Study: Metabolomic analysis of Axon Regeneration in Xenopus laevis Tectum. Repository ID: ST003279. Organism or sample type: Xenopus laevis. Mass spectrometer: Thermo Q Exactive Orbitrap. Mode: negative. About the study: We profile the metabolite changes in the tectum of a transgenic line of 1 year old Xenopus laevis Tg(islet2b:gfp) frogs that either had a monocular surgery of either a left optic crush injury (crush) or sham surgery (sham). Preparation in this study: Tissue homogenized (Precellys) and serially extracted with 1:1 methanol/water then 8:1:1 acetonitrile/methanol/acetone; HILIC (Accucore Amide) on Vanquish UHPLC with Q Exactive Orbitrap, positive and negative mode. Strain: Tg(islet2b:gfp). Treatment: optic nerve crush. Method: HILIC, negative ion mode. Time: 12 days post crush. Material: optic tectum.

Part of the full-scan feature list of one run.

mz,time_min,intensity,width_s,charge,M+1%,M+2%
210.061,10.50,5.1e3,6,-,-,-
162.838,10.59,5.8e4,4,-,-,-
174.955,10.59,5.7e4,4,-,-,-
172.087,10.59,4.9e4,4,1,14,-
134.864,10.59,3.7e4,5,-,-,-
180.972,10.59,3.1e4,4,-,-,-
188.971,10.59,2.6e4,4,-,-,-
127.000,10.59,2.3e4,4,-,-,-
105.018,10.59,2.2e4,3,-,-,-
119.034,10.59,2.1e4,4,-,-,-
80.974,10.59,1.8e4,4,-,-,-
248.961,10.59,1.5e4,3,-,-,-
128.959,10.59,1.4e4,4,-,-,-
242.944,10.59,1.3e4,4,-,-,-
190.928,10.59,1.2e4,5,-,-,-
164.927,10.59,1.1e4,4,-,-,-
256.959,10.59,9.0e3,5,-,-,-
421.227,10.59,7.7e3,4,1,28,-
210.061,10.59,7.6e3,4,-,-,-
262.976,10.59,6.8e3,4,-,-,-
194.988,10.59,6.8e3,5,-,-,-
158.978,10.59,6.7e3,5,-,-,-
202.987,10.59,6.2e3,4,-,-,-
316.948,10.59,6.0e3,4,-,-,-
208.934,10.59,5.7e3,4,-,-,-
113.988,10.59,4.7e3,12,-,-,-
119.946,10.59,4.6e3,5,-,-,-
286.081,10.69,6.6e3,5,-,-,-
138.859,10.69,4.7e3,4,-,-,-
132.867,10.71,1.2e5,5,-,-,-
134.864,10.71,7.6e4,7,-,-,-
91.002,10.71,4.3e4,4,-,-,-
105.959,10.71,3.1e4,5,-,-,-
136.862,10.71,2.9e4,6,-,-,-
136.861,10.71,1.2e4,5,-,-,-
112.984,10.73,5.6e4,9,-,-,-
80.974,10.73,1.4e4,9,-,-,-
132.867,10.76,5.3e4,7,-,-,-
160.841,10.78,1.9e4,6,-,-,-
105.018,10.79,5.6e3,10,-,-,-
91.002,10.83,9.8e4,3,-,-,-
105.018,10.88,8.4e4,4,-,-,-
162.838,10.88,4.7e4,4,-,-,-
172.087,10.88,4.5e4,4,-,-,-
174.955,10.88,4.0e4,4,-,-,-
188.971,10.88,2.1e4,4,-,-,-
180.972,10.88,2.0e4,4,-,-,-
119.034,10.88,2.0e4,5,-,-,-
92.006,10.88,1.7e4,5,-,-,-
164.835,10.88,1.5e4,4,-,-,-
421.227,10.88,1.3e4,4,-,-,-
127.000,10.88,1.1e4,4,-,-,-
242.944,10.88,1.1e4,4,-,-,-
82.953,10.88,8.6e3,4,-,-,-
93.007,10.88,7.9e3,10,-,-,-
218.093,10.88,6.7e3,4,-,-,-
172.867,10.88,5.3e3,16,-,-,-
132.867,10.93,8.2e4,9,-,-,-
134.864,10.93,4.7e4,10,-,-,-
155.873,10.93,1.1e4,9,-,-,-
157.872,10.95,4.7e3,9,-,-,-
160.841,10.97,6.4e4,4,-,-,-
162.838,10.97,6.3e4,4,-,-,-
172.087,10.97,5.2e4,4,1,13,-
174.955,10.97,4.9e4,4,-,-,-
180.972,10.97,2.5e4,4,-,-,-
119.034,10.97,2.1e4,4,-,-,-
164.835,10.97,1.8e4,5,-,-,-
127.000,10.97,1.4e4,4,-,-,-
128.959,10.97,1.3e4,4,-,-,-
164.927,10.97,1.2e4,4,-,-,-
248.961,10.97,1.1e4,4,-,-,-
242.944,10.97,1.1e4,4,-,-,-
102.956,10.97,1.1e4,4,-,-,-
208.934,10.97,1.0e4,4,-,-,-
421.227,10.97,9.6e3,3,-,-,-
92.006,10.97,7.3e3,4,-,-,-
190.928,10.97,7.2e3,12,-,-,-
170.870,10.97,6.3e3,17,-,-,-
189.931,10.97,5.8e3,5,-,-,-
256.959,10.97,5.7e3,4,-,-,-
316.948,10.97,5.5e3,5,-,-,-
119.946,10.97,4.7e3,5,-,-,-
140.985,10.97,4.6e3,4,-,-,-
158.978,10.97,4.4e3,9,-,-,-
262.976,10.97,4.4e3,5,-,-,-
180.972,11.04,4.6e3,5,-,-,-
105.018,11.11,4.9e4,4,-,-,-
160.841,11.11,2.6e4,6,-,-,-
162.838,11.11,2.4e4,6,-,-,-
119.034,11.11,1.5e4,4,-,-,-
188.971,11.11,1.3e4,7,-,-,-
421.227,11.11,1.0e4,5,-,-,-
92.006,11.11,9.9e3,4,-,-,-
256.959,11.11,4.6e3,6,-,-,-
132.867,11.14,7.6e4,5,-,-,-
134.864,11.14,4.3e4,6,-,-,-
164.835,11.14,6.1e3,6,-,-,-
160.841,11.23,5.0e4,4,-,-,-
174.955,11.23,3.4e4,4,-,-,-
180.972,11.23,2.3e4,4,-,-,-
164.835,11.23,1.5e4,4,-,-,-
208.934,11.23,1.1e4,4,-,-,-
127.000,11.23,1.0e4,4,-,-,-
248.961,11.23,9.5e3,4,-,-,-
242.944,11.23,8.1e3,4,-,-,-
128.959,11.23,8.1e3,4,-,-,-
164.927,11.23,8.0e3,4,-,-,-
189.931,11.23,6.0e3,6,-,-,-
170.870,11.23,5.8e3,9,-,-,-
190.928,11.23,5.4e3,13,-,-,-
102.956,11.23,4.4e3,5,-,-,-
132.867,11.28,6.0e4,9,-,-,-
105.018,11.37,1.1e4,3,-,-,-
82.953,11.39,1.0e4,5,-,-,-
112.984,11.41,5.5e4,5,-,-,-
132.867,11.42,6.1e4,8,-,-,-
91.002,11.46,1.1e5,8,-,-,-
164.835,11.46,2.1e4,6,-,-,-
132.867,11.49,6.3e4,4,-,-,-
80.974,11.51,6.3e4,4,-,-,-
105.018,11.51,5.3e4,4,-,-,-
82.953,11.51,4.0e4,4,-,-,-
180.972,11.51,2.0e4,6,-,-,-
174.955,11.51,2.0e4,5,-,-,-
119.034,11.51,1.6e4,5,-,-,-
208.934,11.51,1.4e4,6,-,-,-
92.006,11.51,1.3e4,4,-,-,-
84.950,11.51,1.0e4,6,-,-,-
188.971,11.51,8.9e3,4,-,-,-
161.842,11.51,8.7e3,5,-,-,-
166.832,11.51,6.1e3,6,-,-,-
170.944,11.51,5.0e3,5,-,-,-
210.931,11.51,5.0e3,5,-,-,-
134.864,11.55,7.0e4,15,-,-,-
134.865,11.55,4.7e4,12,-,-,-
136.862,11.55,3.1e4,14,-,-,-
105.959,11.55,2.3e4,16,-,-,-
158.846,11.55,1.4e4,6,-,-,-
136.861,11.55,1.2e4,18,-,-,-
248.961,11.55,1.1e4,6,-,-,-
157.872,11.55,6.7e3,5,-,-,-
138.859,11.55,5.1e3,17,-,-,-
286.081,11.56,1.6e4,7,1,14,-
212.979,11.56,5.9e3,32,-,-,-
244.985,11.56,5.9e3,14,-,-,-
381.160,11.56,5.8e3,7,1,22,-
82.953,11.61,4.6e4,7,-,-,-
105.018,11.61,1.6e4,4,-,-,-
84.950,11.61,1.5e4,6,-,-,-
82.971,11.61,1.1e4,6,-,-,-
161.842,11.61,8.2e3,4,-,-,-
159.844,11.61,7.2e3,6,-,-,-
163.839,11.61,5.3e3,4,-,-,-
178.977,11.68,4.7e3,4,-,-,-
82.953,11.70,4.7e4,5,-,-,-
80.974,11.70,3.7e4,7,-,-,-
105.018,11.70,2.6e4,3,-,-,-
134.864,11.72,9.8e4,3,-,-,-
134.865,11.72,6.4e4,3,-,-,-
136.862,11.72,4.4e4,4,-,-,-
161.842,11.72,4.3e4,4,-,-,-
187.860,11.72,4.1e4,4,-,-,-
189.858,11.72,2.9e4,4,-,-,-
174.955,11.72,2.7e4,4,-,-,-
180.972,11.72,2.4e4,4,-,-,-
163.839,11.72,2.4e4,4,-,-,-
159.844,11.72,2.0e4,4,-,-,-
136.861,11.72,1.8e4,4,-,-,-
208.934,11.72,1.7e4,4,-,-,-
128.959,11.72,1.5e4,4,-,-,-
127.000,11.72,1.3e4,4,-,-,-
248.961,11.72,1.2e4,4,-,-,-
170.870,11.72,1.1e4,4,-,-,-
188.971,11.72,1.1e4,5,-,-,-
119.034,11.72,7.7e3,5,-,-,-
172.867,11.72,7.5e3,4,-,-,-
158.978,11.72,7.1e3,9,-,-,-
189.931,11.72,6.7e3,5,-,-,-
113.988,11.72,6.6e3,4,-,-,-
140.985,11.72,6.2e3,4,-,-,-
170.833,11.72,6.0e3,4,-,-,-
129.975,11.72,5.9e3,5,-,-,-
168.836,11.72,5.6e3,5,-,-,-
242.944,11.72,5.5e3,5,-,-,-
140.912,11.72,5.3e3,5,-,-,-
180.899,11.72,5.2e3,4,-,-,-
169.873,11.72,5.2e3,4,-,-,-
130.956,11.72,4.8e3,7,-,-,-
191.855,11.72,4.7e3,5,-,-,-
262.976,11.72,4.4e3,4,-,-,-
105.018,11.77,4.9e4,4,1,3,-
80.974,11.77,4.9e4,3,-,-,-
82.971,11.77,2.0e4,10,-,-,-
94.989,11.77,6.6e3,8,-,-,-
107.993,11.77,4.5e3,13,-,-,-
193.815,11.84,1.0e4,7,-,-,-
135.970,11.84,4.7e3,6,-,-,-
84.950,11.88,4.8e4,8,-,-,-
190.894,11.88,1.2e4,4,-,-,-
